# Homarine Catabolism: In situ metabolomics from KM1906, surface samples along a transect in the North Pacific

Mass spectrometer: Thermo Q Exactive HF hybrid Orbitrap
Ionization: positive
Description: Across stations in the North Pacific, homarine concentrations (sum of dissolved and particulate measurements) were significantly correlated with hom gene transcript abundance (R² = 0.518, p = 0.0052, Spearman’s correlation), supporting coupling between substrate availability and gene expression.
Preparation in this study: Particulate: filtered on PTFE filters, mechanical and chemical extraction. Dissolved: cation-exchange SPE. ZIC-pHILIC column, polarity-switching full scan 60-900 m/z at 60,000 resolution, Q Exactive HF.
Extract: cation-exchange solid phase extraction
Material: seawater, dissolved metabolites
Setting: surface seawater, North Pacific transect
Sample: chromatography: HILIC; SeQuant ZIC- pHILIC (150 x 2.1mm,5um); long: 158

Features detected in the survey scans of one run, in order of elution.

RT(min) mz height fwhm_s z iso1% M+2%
3.99 181.122 1.8e4 22 - - -
4.01 216.095 3.4e4 28 - - -
4.01 136.076 2.1e4 19 - - -
4.01 340.349 2.0e4 40 - - -
4.01 189.149 1.8e4 23 - - -
4.01 552.872 1.7e4 10 - - -
4.03 383.114 2.7e4 11 - - -
4.03 213.094 1.5e4 7 - - -
4.03 371.327 1.5e4 17 - - -
4.04 338.056 5.2e4 10 - - -
4.06 169.122 1.6e4 8 - - -
4.07 288.253 1.5e4 27 - - -
4.07 148.039 1.5e4 10 - - -
4.09 144.102 1.5e4 8 - - -
4.10 425.267 1.7e4 48 - - -
4.10 172.170 1.5e4 8 - - -
4.12 115.087 7.4e4 33 - - -
4.13 474.894 2.8e4 70 - - -
4.13 165.139 2.2e4 143 - - -
4.13 358.234 2.0e4 8 - - -
4.13 256.059 1.8e4 58 - - -
4.13 399.891 1.7e4 31 - - -
4.13 211.200 1.7e4 46 - - -
4.15 141.066 5.2e4 30 - - -
4.15 202.144 1.7e4 15 - - -
4.15 261.144 1.6e4 13 - - -
4.16 131.082 1.7e4 7 - - -
4.18 478.866 2.1e4 81 - - -
4.18 160.023 1.8e4 32 - - -
4.20 173.129 1.6e4 30 - - -
4.21 185.184 1.6e4 7 - - -
4.21 359.205 1.5e4 18 - - -
4.21 311.149 1.5e4 7 - - -
4.23 140.034 2.2e4 27 - - -
4.23 113.060 1.9e4 15 - - -
4.23 209.154 1.6e4 15 - - -
4.23 255.075 1.5e4 36 - - -
4.23 381.384 1.5e4 8 - - -
4.24 218.936 1.6e4 64 - - -
4.24 101.060 1.6e4 22 - - -
